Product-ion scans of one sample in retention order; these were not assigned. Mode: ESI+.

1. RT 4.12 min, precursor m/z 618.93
  [419.291, 24]
  [472.273, 15]
  [499.345, 13]
  [503.318, 13]
  [529.318, 11]
  [531.373, 12]
  [573.403, 10]
  [574.323, 15]
  [582.402, 14]
  [587.323, 16]
  [600.191, 100]
  [601.205, 54]
  [608.653, 15]
  [609.415, 44]

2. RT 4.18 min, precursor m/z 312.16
  [132.949, 8]
  [215.055, 9]
  [252.168, 8]
  [255.148, 11]
  [255.988, 9]
  [266.185, 17]
  [267.284, 8]
  [268.069, 12]
  [279.109, 9]
  [280.245, 100]
  [284.119, 20]
  [289.358, 16]
  [294.056, 75]
  [295.114, 16]

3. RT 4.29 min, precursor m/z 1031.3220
  [527.250, 68]
  [705.213, 8]
  [706.137, 16]
  [707.122, 9]
  [850.167, 13]
  [867.180, 13]
  [868.189, 39]
  [869.137, 22]
  [970.107, 100]
  [971.129, 33]
  [972.248, 12]
  [1012.260, 38]
  [1013.192, 23]
  [1014.296, 9]

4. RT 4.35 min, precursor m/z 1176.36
  [509.177, 14]
  [671.205, 26]
  [672.193, 10]
  [689.224, 30]
  [833.231, 32]
  [834.221, 15]
  [851.235, 58]
  [852.249, 25]
  [995.253, 40]
  [996.248, 23]
  [1013.232, 71]
  [1014.221, 43]
  [1115.219, 100]
  [1116.218, 70]

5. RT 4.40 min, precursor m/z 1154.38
  [489.160, 40]
  [587.409, 52]
  [894.411, 50]
  [897.654, 37]
  [910.725, 39]
  [911.752, 41]
  [981.467, 55]
  [1073.010, 47]
  [1110.151, 36]
  [1111.048, 39]
  [1115.815, 38]
  [1123.536, 36]
  [1132.023, 44]
  [1136.220, 100]

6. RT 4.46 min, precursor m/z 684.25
  [419.257, 16]
  [435.349, 9]
  [495.403, 25]
  [509.367, 14]
  [519.346, 10]
  [550.965, 9]
  [557.395, 11]
  [597.400, 34]
  [637.364, 8]
  [639.438, 16]
  [647.148, 8]
  [651.355, 100]
  [665.329, 52]
  [666.492, 28]

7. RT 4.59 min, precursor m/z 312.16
  [215.264, 9]
  [238.014, 10]
  [240.199, 7]
  [252.039, 16]
  [265.980, 17]
  [268.050, 21]
  [280.315, 100]
  [282.191, 7]
  [284.091, 8]
  [294.102, 44]
  [295.113, 11]
  [296.869, 13]
  [303.014, 20]
  [303.776, 7]

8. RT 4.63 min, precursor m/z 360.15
  [129.003, 45]
  [147.012, 26]
  [213.077, 18]
  [228.070, 28]
  [232.139, 17]
  [270.201, 20]
  [313.171, 22]
  [315.121, 15]
  [324.151, 18]
  [324.998, 30]
  [341.175, 63]
  [342.130, 100]
  [343.175, 56]
  [351.378, 48]

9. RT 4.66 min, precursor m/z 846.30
  [585.268, 11]
  [591.275, 11]
  [602.331, 27]
  [603.298, 31]
  [673.496, 18]
  [675.381, 30]
  [683.382, 13]
  [717.499, 12]
  [801.485, 16]
  [802.384, 12]
  [813.157, 12]
  [827.276, 100]
  [828.269, 68]
  [829.209, 25]

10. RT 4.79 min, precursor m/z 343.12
  [211.154, 18]
  [229.155, 30]
  [254.089, 17]
  [283.099, 17]
  [285.889, 16]
  [297.117, 39]
  [299.051, 18]
  [315.131, 20]
  [324.300, 58]
  [325.235, 100]
  [326.137, 39]
  [326.978, 86]
  [328.048, 15]
  [334.291, 30]

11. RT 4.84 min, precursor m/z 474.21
  [244.165, 16]
  [245.106, 43]
  [262.075, 13]
  [263.092, 13]
  [343.084, 14]
  [357.111, 22]
  [360.008, 21]
  [429.198, 15]
  [438.212, 12]
  [455.192, 67]
  [456.187, 100]
  [457.153, 31]
  [464.539, 50]
  [465.254, 22]

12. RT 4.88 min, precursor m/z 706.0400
  [463.225, 25]
  [509.164, 19]
  [517.202, 13]
  [525.066, 15]
  [543.169, 31]
  [547.380, 15]
  [563.352, 19]
  [645.292, 14]
  [661.279, 19]
  [669.217, 13]
  [673.431, 12]
  [687.207, 100]
  [688.269, 44]
  [696.611, 14]

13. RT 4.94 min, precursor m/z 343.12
  [211.059, 21]
  [229.176, 32]
  [254.215, 17]
  [272.123, 18]
  [284.121, 15]
  [297.129, 26]
  [299.141, 19]
  [306.888, 18]
  [324.283, 55]
  [325.212, 100]
  [326.316, 56]
  [327.002, 65]
  [327.967, 17]
  [334.247, 18]

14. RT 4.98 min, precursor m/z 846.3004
  [585.362, 12]
  [601.173, 13]
  [602.325, 19]
  [603.296, 49]
  [659.402, 16]
  [675.247, 38]
  [717.395, 15]
  [801.358, 22]
  [802.243, 14]
  [809.450, 12]
  [813.390, 20]
  [827.320, 100]
  [828.325, 75]
  [829.332, 16]

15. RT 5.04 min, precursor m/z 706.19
  [463.296, 27]
  [503.339, 14]
  [509.148, 14]
  [517.297, 13]
  [543.123, 14]
  [547.255, 19]
  [563.325, 16]
  [645.159, 19]
  [647.314, 12]
  [661.399, 18]
  [673.368, 15]
  [687.245, 100]
  [688.198, 54]
  [696.607, 17]

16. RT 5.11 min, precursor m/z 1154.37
  [506.335, 30]
  [910.980, 70]
  [982.250, 36]
  [992.425, 47]
  [1011.445, 32]
  [1073.047, 79]
  [1073.772, 31]
  [1086.695, 31]
  [1110.546, 32]
  [1118.288, 33]
  [1121.723, 44]
  [1135.395, 89]
  [1136.239, 98]
  [1137.536, 100]

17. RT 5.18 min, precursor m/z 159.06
  [56.911, 17]
  [60.904, 4]
  [98.932, 100]
  [102.951, 10]
  [116.842, 43]

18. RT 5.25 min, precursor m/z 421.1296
  [146.868, 15]
  [202.974, 8]
  [221.041, 7]
  [321.091, 100]
  [322.133, 15]
  [338.171, 16]
  [376.231, 10]
  [377.290, 9]
  [386.149, 15]
  [403.287, 26]
  [404.188, 65]
  [405.189, 9]
  [412.507, 41]
  [413.378, 23]

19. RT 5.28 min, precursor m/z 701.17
  [375.252, 10]
  [419.200, 100]
  [512.459, 10]
  [568.701, 16]
  [569.380, 28]
  [585.405, 10]
  [613.388, 17]
  [657.369, 19]
  [665.367, 16]
  [669.305, 10]
  [682.231, 76]
  [683.267, 74]
  [684.434, 11]
  [691.601, 20]

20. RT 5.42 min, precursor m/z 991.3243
  [417.247, 19]
  [579.032, 26]
  [588.394, 18]
  [660.247, 21]
  [741.498, 28]
  [750.089, 29]
  [822.410, 34]
  [831.377, 75]
  [903.640, 29]
  [911.343, 19]
  [912.335, 67]
  [948.339, 19]
  [974.304, 100]
  [975.352, 51]

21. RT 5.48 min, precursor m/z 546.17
  [389.007, 11]
  [399.078, 13]
  [417.301, 14]
  [432.224, 14]
  [457.194, 15]
  [485.289, 14]
  [501.240, 17]
  [507.236, 37]
  [508.311, 12]
  [509.256, 17]
  [513.268, 16]
  [527.254, 100]
  [528.237, 63]
  [536.469, 27]

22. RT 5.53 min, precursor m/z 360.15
  [128.983, 46]
  [147.042, 24]
  [228.160, 28]
  [231.113, 15]
  [242.067, 18]
  [270.153, 23]
  [301.956, 17]
  [313.041, 25]
  [314.103, 20]
  [315.112, 15]
  [341.182, 66]
  [342.158, 100]
  [343.110, 58]
  [351.325, 39]

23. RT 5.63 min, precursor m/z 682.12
  [463.418, 31]
  [507.278, 100]
  [525.278, 27]
  [589.236, 28]
  [593.363, 21]
  [600.010, 31]
  [607.233, 22]
  [635.373, 28]
  [637.469, 31]
  [645.287, 29]
  [649.439, 70]
  [651.191, 40]
  [663.246, 83]
  [664.296, 31]

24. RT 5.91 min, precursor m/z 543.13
  [377.234, 16]
  [381.134, 15]
  [428.188, 17]
  [455.218, 15]
  [456.436, 14]
  [489.979, 16]
  [498.309, 18]
  [507.239, 74]
  [510.279, 13]
  [524.264, 97]
  [525.223, 100]
  [526.214, 19]
  [533.553, 80]
  [534.353, 17]

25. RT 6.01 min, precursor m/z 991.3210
  [588.109, 27]
  [660.247, 37]
  [669.162, 33]
  [741.107, 28]
  [750.150, 43]
  [822.360, 38]
  [830.123, 38]
  [831.235, 52]
  [893.213, 28]
  [903.327, 35]
  [911.155, 27]
  [912.396, 62]
  [974.181, 100]
  [975.332, 74]

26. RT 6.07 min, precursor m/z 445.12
  [217.037, 4]
  [229.112, 4]
  [230.068, 4]
  [244.143, 3]
  [245.191, 4]
  [316.133, 3]
  [340.941, 13]
  [358.836, 4]
  [363.296, 3]
  [409.153, 3]
  [426.216, 13]
  [427.185, 19]
  [428.935, 100]
  [436.383, 11]

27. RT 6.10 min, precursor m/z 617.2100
  [375.216, 11]
  [469.128, 18]
  [485.322, 12]
  [512.310, 14]
  [513.240, 11]
  [572.271, 20]
  [573.275, 12]
  [580.221, 11]
  [585.342, 13]
  [598.237, 100]
  [599.242, 65]
  [600.231, 11]
  [607.272, 25]
  [607.930, 20]

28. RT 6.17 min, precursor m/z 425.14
  [277.069, 20]
  [295.033, 14]
  [344.039, 13]
  [365.152, 18]
  [378.191, 13]
  [379.235, 14]
  [392.450, 21]
  [393.285, 81]
  [402.994, 13]
  [406.180, 68]
  [407.153, 83]
  [408.241, 14]
  [415.467, 100]
  [416.336, 31]

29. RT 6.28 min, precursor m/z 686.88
  [353.131, 21]
  [434.157, 47]
  [470.316, 18]
  [507.206, 15]
  [525.214, 33]
  [553.356, 17]
  [555.256, 15]
  [571.295, 16]
  [605.231, 20]
  [627.267, 20]
  [642.305, 18]
  [668.239, 100]
  [669.260, 91]
  [677.418, 29]

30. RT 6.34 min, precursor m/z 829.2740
  [417.206, 19]
  [498.181, 17]
  [587.489, 27]
  [603.226, 46]
  [644.389, 17]
  [668.355, 21]
  [669.231, 29]
  [697.210, 17]
  [741.151, 26]
  [750.090, 27]
  [786.335, 24]
  [812.366, 100]
  [813.275, 82]
  [814.316, 25]

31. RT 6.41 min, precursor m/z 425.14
  [277.051, 23]
  [295.059, 19]
  [344.163, 18]
  [365.180, 20]
  [381.127, 16]
  [388.175, 15]
  [389.111, 15]
  [392.260, 15]
  [393.251, 92]
  [406.195, 79]
  [407.155, 88]
  [408.156, 20]
  [415.461, 100]
  [416.352, 45]

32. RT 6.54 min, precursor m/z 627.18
  [479.185, 14]
  [507.456, 14]
  [513.185, 20]
  [539.310, 24]
  [569.432, 27]
  [582.290, 19]
  [583.372, 22]
  [590.496, 19]
  [591.290, 77]
  [594.334, 20]
  [608.228, 100]
  [609.209, 63]
  [617.206, 20]
  [618.041, 23]

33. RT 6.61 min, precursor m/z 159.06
  [98.917, 100]
  [102.976, 9]
  [116.869, 44]

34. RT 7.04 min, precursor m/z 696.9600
  [419.234, 41]
  [507.234, 47]
  [508.269, 90]
  [509.191, 56]
  [522.152, 16]
  [526.331, 15]
  [608.298, 16]
  [652.184, 30]
  [653.294, 27]
  [664.377, 40]
  [665.354, 36]
  [678.251, 96]
  [679.294, 100]
  [687.523, 16]

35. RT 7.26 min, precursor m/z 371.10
  [132.922, 15]
  [146.970, 6]
  [176.979, 12]
  [240.101, 7]
  [263.272, 7]
  [265.080, 4]
  [281.061, 13]
  [283.149, 7]
  [327.214, 7]
  [352.184, 13]
  [353.134, 19]
  [354.983, 100]
  [361.419, 28]
  [362.294, 14]

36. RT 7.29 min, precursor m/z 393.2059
  [281.118, 24]
  [305.063, 10]
  [332.955, 13]
  [335.229, 13]
  [347.215, 12]
  [349.078, 36]
  [357.089, 18]
  [361.183, 21]
  [363.199, 10]
  [375.042, 100]
  [376.088, 31]
  [377.124, 12]
  [381.191, 13]
  [384.287, 65]

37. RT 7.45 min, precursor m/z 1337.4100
  [509.197, 8]
  [671.175, 16]
  [689.169, 11]
  [833.187, 24]
  [851.181, 28]
  [995.213, 27]
  [1013.193, 51]
  [1115.222, 7]
  [1157.227, 35]
  [1175.216, 71]
  [1217.211, 12]
  [1277.232, 100]
  [1278.321, 6]
  [1319.251, 8]

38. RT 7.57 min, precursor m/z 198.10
  [99.930, 9]
  [109.985, 9]
  [129.054, 38]
  [136.005, 14]
  [138.049, 10]
  [151.028, 14]
  [152.073, 100]
  [154.127, 26]
  [155.103, 23]
  [156.033, 28]
  [170.036, 88]
  [174.006, 10]
  [179.999, 82]
  [181.071, 29]

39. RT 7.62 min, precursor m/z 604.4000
  [375.210, 79]
  [376.162, 25]
  [415.142, 83]
  [416.262, 14]
  [433.225, 42]
  [515.222, 20]
  [545.386, 14]
  [559.309, 27]
  [571.386, 14]
  [585.236, 100]
  [586.276, 51]
  [587.275, 16]
  [594.183, 14]
  [594.808, 28]

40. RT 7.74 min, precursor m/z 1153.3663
  [506.278, 45]
  [741.230, 37]
  [822.239, 47]
  [912.326, 41]
  [975.273, 51]
  [984.190, 40]
  [993.288, 45]
  [1055.203, 56]
  [1055.959, 29]
  [1073.987, 100]
  [1093.523, 41]
  [1095.390, 44]
  [1136.447, 33]
  [1137.232, 59]

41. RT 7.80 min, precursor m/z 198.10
  [85.899, 10]
  [116.106, 11]
  [126.013, 13]
  [129.090, 15]
  [138.047, 9]
  [151.910, 100]
  [153.021, 10]
  [153.976, 32]
  [156.058, 15]
  [165.944, 15]
  [168.150, 17]
  [170.079, 88]
  [180.027, 72]
  [180.966, 50]

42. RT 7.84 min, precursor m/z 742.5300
  [459.364, 12]
  [463.203, 13]
  [499.348, 14]
  [627.412, 14]
  [669.327, 11]
  [680.401, 9]
  [681.421, 10]
  [685.504, 12]
  [698.406, 21]
  [699.442, 13]
  [710.536, 18]
  [724.205, 100]
  [725.259, 42]
  [732.688, 10]

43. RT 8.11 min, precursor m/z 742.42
  [459.253, 24]
  [463.272, 33]
  [497.369, 12]
  [523.323, 12]
  [553.258, 18]
  [653.270, 12]
  [669.278, 29]
  [697.287, 21]
  [698.277, 18]
  [709.453, 43]
  [710.427, 26]
  [723.339, 45]
  [724.204, 100]
  [725.314, 40]

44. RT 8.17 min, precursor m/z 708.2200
  [463.322, 12]
  [507.299, 77]
  [508.257, 19]
  [521.302, 11]
  [547.275, 19]
  [619.405, 16]
  [649.353, 8]
  [663.338, 21]
  [664.397, 9]
  [675.332, 100]
  [676.399, 19]
  [689.273, 64]
  [690.215, 35]
  [698.634, 12]

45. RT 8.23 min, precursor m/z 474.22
  [244.161, 13]
  [245.119, 31]
  [262.099, 15]
  [343.090, 13]
  [357.143, 20]
  [360.020, 18]
  [395.049, 10]
  [438.228, 12]
  [455.207, 51]
  [456.180, 100]
  [457.189, 26]
  [461.326, 12]
  [464.526, 45]
  [465.420, 23]

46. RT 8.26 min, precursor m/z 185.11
  [57.941, 10]
  [69.891, 12]
  [111.928, 57]
  [123.049, 58]
  [125.047, 8]
  [138.887, 39]
  [140.984, 14]
  [149.064, 19]
  [152.931, 19]
  [154.927, 8]
  [156.939, 54]
  [166.946, 83]
  [168.060, 100]
  [175.832, 13]

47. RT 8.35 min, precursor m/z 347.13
  [128.968, 37]
  [147.036, 18]
  [184.999, 30]
  [215.026, 11]
  [228.120, 11]
  [229.103, 10]
  [261.073, 10]
  [301.109, 10]
  [303.158, 16]
  [315.147, 11]
  [328.151, 24]
  [329.100, 100]
  [330.095, 22]
  [338.335, 35]

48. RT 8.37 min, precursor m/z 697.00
  [419.192, 35]
  [507.247, 38]
  [508.259, 79]
  [509.140, 35]
  [535.240, 15]
  [608.373, 15]
  [637.170, 14]
  [652.244, 30]
  [653.295, 25]
  [664.361, 38]
  [665.331, 34]
  [678.275, 86]
  [679.302, 100]
  [687.554, 16]

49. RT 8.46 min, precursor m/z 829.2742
  [498.187, 21]
  [588.170, 18]
  [603.309, 43]
  [668.298, 20]
  [669.209, 43]
  [741.236, 28]
  [749.286, 19]
  [750.202, 28]
  [786.336, 26]
  [787.363, 21]
  [798.174, 16]
  [812.241, 100]
  [813.236, 88]
  [814.212, 25]

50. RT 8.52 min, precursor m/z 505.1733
  [331.121, 64]
  [349.244, 40]
  [375.332, 85]
  [391.315, 30]
  [419.173, 31]
  [447.395, 23]
  [459.279, 31]
  [461.304, 33]
  [473.273, 100]
  [487.254, 95]
  [488.188, 73]
  [489.071, 21]
  [496.517, 22]
  [497.241, 23]

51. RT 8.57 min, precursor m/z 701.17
  [419.174, 100]
  [569.233, 19]
  [613.386, 12]
  [641.381, 11]
  [656.456, 18]
  [657.321, 16]
  [664.402, 15]
  [665.388, 10]
  [668.361, 11]
  [669.229, 10]
  [682.271, 58]
  [683.285, 65]
  [684.218, 13]
  [691.507, 13]

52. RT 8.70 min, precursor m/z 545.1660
  [375.151, 22]
  [399.168, 19]
  [417.274, 17]
  [419.311, 14]
  [457.227, 30]
  [501.263, 26]
  [507.294, 76]
  [508.256, 17]
  [509.250, 22]
  [527.188, 100]
  [528.198, 77]
  [529.320, 17]
  [536.227, 29]
  [536.868, 44]

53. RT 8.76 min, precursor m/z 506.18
  [310.106, 90]
  [331.046, 51]
  [349.228, 41]
  [375.300, 100]
  [417.147, 20]
  [419.224, 31]
  [425.293, 24]
  [447.276, 22]
  [459.057, 23]
  [461.253, 21]
  [473.329, 64]
  [487.287, 39]
  [488.204, 71]
  [497.240, 20]

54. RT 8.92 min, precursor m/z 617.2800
  [375.276, 18]
  [469.215, 15]
  [470.340, 11]
  [512.290, 15]
  [559.212, 10]
  [572.225, 19]
  [573.346, 15]
  [580.219, 15]
  [584.401, 12]
  [598.283, 100]
  [599.256, 59]
  [600.220, 16]
  [607.172, 22]
  [607.968, 19]

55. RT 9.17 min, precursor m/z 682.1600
  [419.312, 20]
  [463.198, 47]
  [507.240, 79]
  [508.376, 24]
  [551.288, 23]
  [589.033, 26]
  [593.297, 20]
  [599.973, 25]
  [637.237, 19]
  [645.279, 35]
  [649.327, 100]
  [651.339, 36]
  [663.260, 92]
  [664.311, 33]

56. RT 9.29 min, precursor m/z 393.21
  [227.866, 11]
  [281.143, 26]
  [332.827, 14]
  [335.213, 15]
  [347.138, 15]
  [349.213, 35]
  [357.177, 23]
  [361.010, 26]
  [363.006, 12]
  [374.368, 15]
  [375.133, 100]
  [376.222, 41]
  [381.086, 21]
  [384.423, 76]

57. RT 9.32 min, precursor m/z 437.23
  [303.058, 90]
  [377.081, 14]
  [378.958, 16]
  [391.317, 19]
  [393.258, 30]
  [400.157, 12]
  [401.188, 13]
  [405.189, 27]
  [407.268, 13]
  [418.409, 44]
  [419.198, 100]
  [420.167, 17]
  [424.899, 12]
  [428.343, 48]

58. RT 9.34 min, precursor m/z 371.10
  [132.957, 11]
  [147.074, 3]
  [177.072, 10]
  [240.145, 4]
  [263.238, 5]
  [265.131, 3]
  [281.100, 9]
  [283.104, 5]
  [327.176, 5]
  [352.311, 8]
  [353.186, 10]
  [354.968, 100]
  [361.434, 17]
  [362.291, 8]

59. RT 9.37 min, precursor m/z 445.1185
  [217.183, 4]
  [229.122, 6]
  [230.084, 6]
  [244.078, 4]
  [245.160, 4]
  [316.181, 4]
  [341.076, 10]
  [363.268, 4]
  [413.260, 5]
  [426.190, 20]
  [427.175, 25]
  [428.932, 100]
  [435.487, 22]
  [436.403, 9]

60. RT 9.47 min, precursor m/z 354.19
  [224.870, 23]
  [264.057, 28]
  [273.026, 36]
  [280.029, 19]
  [280.976, 21]
  [283.147, 51]
  [307.068, 25]
  [308.116, 19]
  [310.012, 23]
  [323.374, 22]
  [335.309, 70]
  [336.224, 100]
  [337.146, 54]
  [345.312, 62]

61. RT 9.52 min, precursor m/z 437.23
  [303.065, 94]
  [377.187, 14]
  [379.391, 15]
  [391.242, 17]
  [393.230, 28]
  [400.283, 11]
  [401.137, 16]
  [405.217, 20]
  [407.260, 11]
  [418.310, 37]
  [419.208, 100]
  [420.208, 23]
  [425.127, 10]
  [428.342, 45]

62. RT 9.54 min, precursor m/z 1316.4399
  [746.974, 22]
  [902.191, 23]
  [1138.028, 26]
  [1153.046, 45]
  [1154.318, 100]
  [1184.336, 24]
  [1191.405, 22]
  [1220.869, 50]
  [1228.868, 22]
  [1234.674, 85]
  [1261.801, 34]
  [1275.964, 22]
  [1284.356, 22]
  [1298.390, 41]

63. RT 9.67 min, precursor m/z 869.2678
  [683.372, 18]
  [697.316, 13]
  [707.231, 31]
  [755.518, 13]
  [808.260, 14]
  [809.169, 53]
  [823.270, 13]
  [825.293, 21]
  [826.272, 13]
  [833.368, 13]
  [837.354, 22]
  [851.306, 100]
  [852.323, 65]
  [853.318, 23]

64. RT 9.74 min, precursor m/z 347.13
  [128.945, 42]
  [147.062, 22]
  [184.911, 49]
  [219.127, 10]
  [228.109, 12]
  [261.095, 16]
  [287.109, 13]
  [303.169, 21]
  [311.149, 11]
  [315.139, 10]
  [328.298, 28]
  [329.137, 100]
  [330.124, 21]
  [338.168, 24]

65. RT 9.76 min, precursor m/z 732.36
  [419.244, 25]
  [463.299, 23]
  [503.272, 56]
  [504.227, 18]
  [512.167, 49]
  [513.260, 25]
  [545.386, 58]
  [687.367, 18]
  [688.302, 19]
  [699.349, 22]
  [713.321, 57]
  [714.323, 100]
  [715.433, 20]
  [722.912, 23]

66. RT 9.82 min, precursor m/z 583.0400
  [463.301, 15]
  [470.275, 26]
  [495.274, 18]
  [507.278, 17]
  [510.362, 16]
  [525.368, 23]
  [538.291, 22]
  [539.317, 27]
  [547.243, 100]
  [550.247, 27]
  [552.339, 19]
  [564.215, 69]
  [565.241, 54]
  [573.330, 28]

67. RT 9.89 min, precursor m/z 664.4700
  [419.245, 19]
  [463.221, 100]
  [464.240, 26]
  [477.328, 14]
  [503.247, 25]
  [575.317, 16]
  [619.374, 29]
  [631.342, 58]
  [632.424, 22]
  [645.295, 81]
  [646.309, 46]
  [647.344, 15]
  [654.586, 33]
  [655.406, 14]

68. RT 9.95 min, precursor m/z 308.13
  [178.939, 28]
  [195.061, 22]
  [234.071, 24]
  [247.212, 18]
  [260.120, 23]
  [262.066, 38]
  [263.086, 14]
  [264.139, 21]
  [279.947, 24]
  [280.967, 16]
  [289.199, 53]
  [290.122, 100]
  [291.129, 21]
  [299.003, 41]

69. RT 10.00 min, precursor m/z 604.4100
  [331.160, 13]
  [375.183, 100]
  [376.196, 15]
  [415.128, 81]
  [416.137, 20]
  [433.128, 49]
  [457.138, 12]
  [515.246, 20]
  [545.326, 12]
  [559.375, 20]
  [585.294, 83]
  [586.264, 56]
  [587.359, 17]
  [594.496, 41]

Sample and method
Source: Ralstonia solanacearum
Instrument: LTQ FT
Strain: GMI1000
Extract: acetonitrile:water
Treatment: monoculture (grown alone)
Data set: Peanut Pathogen Interactions
Tags: Peanuts, Interactions
Repository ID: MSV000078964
